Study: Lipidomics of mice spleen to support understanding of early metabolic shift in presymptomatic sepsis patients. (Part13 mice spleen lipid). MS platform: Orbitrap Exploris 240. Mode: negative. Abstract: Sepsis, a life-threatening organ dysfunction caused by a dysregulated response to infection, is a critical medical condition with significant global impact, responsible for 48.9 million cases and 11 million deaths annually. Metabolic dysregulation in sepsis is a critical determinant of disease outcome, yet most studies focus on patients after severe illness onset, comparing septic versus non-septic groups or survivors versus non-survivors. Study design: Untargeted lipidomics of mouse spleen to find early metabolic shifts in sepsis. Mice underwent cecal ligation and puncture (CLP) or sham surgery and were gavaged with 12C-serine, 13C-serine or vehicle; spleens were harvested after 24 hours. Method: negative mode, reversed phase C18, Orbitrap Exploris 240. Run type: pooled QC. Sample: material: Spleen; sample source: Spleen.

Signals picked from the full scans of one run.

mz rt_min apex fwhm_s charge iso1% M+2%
817.077 4.15 2.6e5 6 - - -
723.148 4.15 2.6e5 11 1 58 -
656.068 4.15 2.5e5 3 - - -
657.066 4.15 1.9e5 4 1 49 -
768.109 4.16 7.8e5 5 1 66 46
834.003 4.16 3.2e5 5 1 76 -
772.133 4.16 3.0e5 5 1 64 65
754.039 4.16 2.0e5 5 1 30 -
1300.291 4.16 1.9e5 3 1 109 -
740.020 4.17 1.1e6 5 1 58 45
738.022 4.17 9.0e5 5 1 52 -
711.161 4.17 5.1e5 5 1 56 55
520.104 4.17 4.0e5 5 - - -
1290.263 4.17 3.3e5 4 1 119 -
800.033 4.17 2.6e5 5 1 59 44
771.059 4.17 2.5e5 5 1 43 57
521.103 4.17 2.5e5 5 1 37 -
798.034 4.17 2.1e5 5 1 75 -
753.208 4.17 2.1e5 5 1 58 29
1273.338 4.17 2.0e5 4 1 63 31
744.048 4.18 6.3e5 12 1 66 101
756.081 4.18 2.3e5 5 1 51 -
803.104 4.19 9.7e5 4 1 74 70
734.018 4.19 4.8e5 8 1 54 105
843.517 4.24 2.8e5 5 1 52 17
654.302 4.25 2.7e5 5 1 27 -
669.120 4.26 2.6e5 8 - - -
846.009 4.26 2.3e5 3 1 73 64
670.121 4.26 1.9e5 7 1 67 25
808.037 4.27 1.9e6 5 1 65 105
297.047 4.27 7.0e5 5 - - -
828.095 4.27 6.6e5 4 1 69 46
719.149 4.27 3.5e5 5 1 64 78
371.066 4.27 2.2e5 5 1 32 21
595.101 4.28 2.9e5 5 1 59 33
861.489 4.29 2.1e5 5 1 57 -
834.006 4.30 8.7e5 4 1 75 83
859.112 4.30 4.4e5 4 1 66 55
844.036 4.30 4.4e5 3 1 73 55
747.117 4.30 3.5e5 3 - - -
781.094 4.30 3.0e5 3 1 65 -
255.822 4.30 1.9e5 32 - - -
815.082 4.31 6.7e5 4 1 60 56
785.089 4.31 2.2e5 9 1 54 46
655.068 4.32 2.5e5 5 1 65 46
867.518 4.33 3.4e5 5 1 53 24
854.498 4.35 2.9e5 5 1 59 -
843.518 4.35 2.5e5 4 - - -
931.060 4.35 2.4e5 7 - - -
789.144 4.36 1.3e6 8 - - -
938.090 4.36 4.7e5 7 1 62 -
779.115 4.36 4.2e5 7 1 66 69
941.088 4.36 2.7e5 5 1 66 -
574.451 4.36 2.2e5 4 - - -
924.037 4.37 1.7e6 7 1 81 87
907.975 4.37 8.3e5 7 1 47 32
849.111 4.37 6.5e5 4 1 60 55
934.066 4.37 4.8e5 7 1 60 54
461.116 4.37 4.5e5 7 1 42 28
732.067 4.37 3.5e5 5 - - -
733.065 4.37 3.0e5 5 1 63 -
975.967 4.37 2.4e5 5 1 72 53
974.024 4.37 2.2e5 6 1 82 81
819.517 4.38 5.0e5 5 1 54 24
731.066 4.38 4.5e5 5 - - -
792.142 4.38 3.4e5 8 - - -
507.121 4.38 2.5e5 8 - - -
963.991 4.38 2.0e5 6 1 74 -
903.980 4.39 9.2e5 7 1 73 -
940.089 4.39 4.5e5 6 - - -
871.008 4.39 3.4e5 7 1 59 -
869.009 4.39 3.1e5 7 1 74 -
912.014 4.39 2.6e5 8 1 76 -
905.978 4.40 1.4e6 7 1 59 -
930.059 4.40 4.0e5 7 - - -
879.119 4.40 3.3e5 4 1 72 30
787.147 4.40 2.4e5 7 1 71 -
965.992 4.40 2.4e5 8 - - -
881.036 4.40 2.2e5 6 - - -
815.141 4.40 2.0e5 6 1 69 58
782.113 4.41 2.3e5 6 1 62 -
793.141 4.41 2.0e5 8 - - -
203.074 4.41 2.0e5 8 - - -
880.037 4.41 2.0e5 6 - - -
797.126 4.42 1.7e6 10 1 55 -
799.135 4.42 1.6e6 12 1 61 52
791.143 4.42 9.6e5 8 - - -
790.144 4.42 9.4e5 8 - - -
717.104 4.42 6.7e5 10 1 70 49
653.087 4.42 4.0e5 7 1 61 48
719.148 4.42 3.3e5 8 - - -
761.148 4.42 2.2e5 7 1 76 -
886.013 4.43 7.3e5 10 1 69 96
824.146 4.43 7.1e5 10 1 71 65
297.047 4.43 6.9e5 5 1 24 15
203.087 4.43 6.4e5 9 - - -
371.066 4.43 5.2e5 5 1 22 -
890.010 4.43 4.6e5 10 1 40 -
721.146 4.43 3.3e5 5 - - -
1338.268 4.43 2.8e5 3 1 84 -
339.200 4.43 2.5e5 16 - - -
720.993 4.43 2.5e5 5 - - -
899.459 4.43 2.1e5 4 - - -
581.050 4.43 2.0e5 5 1 48 -
722.050 4.44 5.2e5 4 - - -
828.095 4.44 5.2e5 9 1 73 -
724.049 4.44 3.9e5 3 - - -
1115.211 4.44 3.7e5 3 1 100 -
521.082 4.44 3.2e5 5 1 52 33
1334.171 4.44 2.9e5 4 1 54 42
837.489 4.44 2.4e5 5 - - -
848.042 4.44 2.2e5 10 - - -
873.046 4.44 2.0e5 6 - - -
373.045 4.44 2.0e5 5 - - -
1332.173 4.44 1.9e5 3 1 100 -
1188.251 4.45 1.8e6 3 1 98 71
784.049 4.45 1.8e6 5 1 66 51
727.101 4.45 1.8e6 5 1 57 49
1187.250 4.45 1.5e6 3 - - -
1097.200 4.45 1.4e6 3 1 109 106
639.127 4.45 1.3e6 5 1 58 42
753.964 4.45 1.1e6 7 1 58 -
593.122 4.45 1.1e6 5 - - -
824.003 4.45 8.4e5 5 1 63 76
594.123 4.45 7.1e5 5 1 55 -
815.973 4.45 7.1e5 5 1 62 40
683.135 4.45 6.7e5 4 1 52 37
1026.162 4.45 5.1e5 3 1 92 50
1117.209 4.45 5.1e5 3 1 58 29
1025.161 4.45 4.6e5 4 - - -
769.148 4.45 4.3e5 5 1 66 54
723.051 4.45 4.2e5 4 - - -
834.034 4.45 3.2e5 5 1 83 -
739.052 4.45 2.4e5 3 1 48 -
729.024 4.45 2.3e5 5 1 74 95
565.090 4.45 2.1e5 4 - - -
788.997 4.45 2.1e5 7 1 49 -
567.087 4.45 2.0e5 5 - - -
788.001 4.45 2.0e5 5 - - -
299.026 4.45 2.0e5 5 - - -
954.122 4.47 1.1e6 4 1 85 53
788.075 4.47 1.0e6 6 1 71 78
953.122 4.47 9.2e5 5 - - -
813.975 4.47 5.3e5 6 1 75 -
780.046 4.47 4.5e5 5 1 69 64
798.100 4.47 3.6e5 3 - - -
761.997 4.47 3.4e5 7 1 49 -
772.026 4.47 2.7e5 6 1 70 -
718.995 4.47 2.6e5 6 1 59 -
786.998 4.47 2.4e5 7 - - -
755.961 4.48 1.6e6 7 1 48 58
654.302 4.48 1.4e6 5 1 31 6
806.079 4.48 2.0e5 3 - - -
695.130 4.49 6.8e5 5 1 53 35
714.054 4.49 3.7e5 5 1 50 56
704.026 4.50 3.9e5 5 1 56 91
618.477 4.50 2.1e5 5 1 44 -
564.344 4.51 1.7e6 5 1 36 8
346.177 4.51 3.9e5 5 1 18 -
789.144 4.57 5.7e5 5 1 66 53
519.103 4.57 5.2e5 8 1 50 34
843.517 4.59 3.1e5 5 1 54 19
819.518 4.59 2.6e5 5 1 42 12
736.016 4.59 2.4e5 8 1 60 50
670.121 4.60 2.9e5 9 1 59 -
795.147 4.60 1.9e5 7 - - -
797.146 4.60 1.9e5 6 1 49 -
205.840 4.61 3.8e5 15 - - -
744.047 4.62 4.0e5 7 1 59 72
725.121 4.62 3.9e5 8 1 67 38
734.018 4.62 2.4e5 7 - - -
830.497 4.62 2.1e5 6 1 46 14
848.058 4.63 1.1e6 7 1 71 82
829.134 4.63 7.1e5 7 1 69 57
858.087 4.64 8.7e5 7 1 77 58
207.837 4.65 3.8e5 15 - - -
219.845 4.67 6.3e5 14 - - -
210.950 4.67 4.3e5 17 - - -
256.955 4.67 4.2e5 41 - - -
221.842 4.67 4.2e5 14 - - -
221.025 4.67 3.5e5 15 - - -
215.868 4.67 3.3e5 13 - - -
239.949 4.67 2.5e5 6 - - -
352.854 4.67 2.4e5 3 - - -
217.865 4.67 2.4e5 13 - - -
341.049 4.67 2.1e5 14 - - -
299.002 4.67 2.0e5 39 - - -
869.533 4.68 4.9e5 6 1 60 18
881.518 4.68 2.5e5 5 1 69 17
714.054 4.70 2.4e5 3 - - -
695.130 4.71 4.8e5 3 1 57 42
897.081 4.72 6.5e5 13 - - -
743.138 4.72 6.0e5 3 1 62 59
880.060 4.72 2.6e5 3 - - -
904.113 4.73 1.3e6 12 - - -
920.030 4.73 9.1e5 14 - - -
789.143 4.73 6.0e5 3 - - -
579.070 4.73 5.5e5 16 - - -
942.067 4.73 4.4e5 3 - - -
923.141 4.73 4.0e5 10 - - -
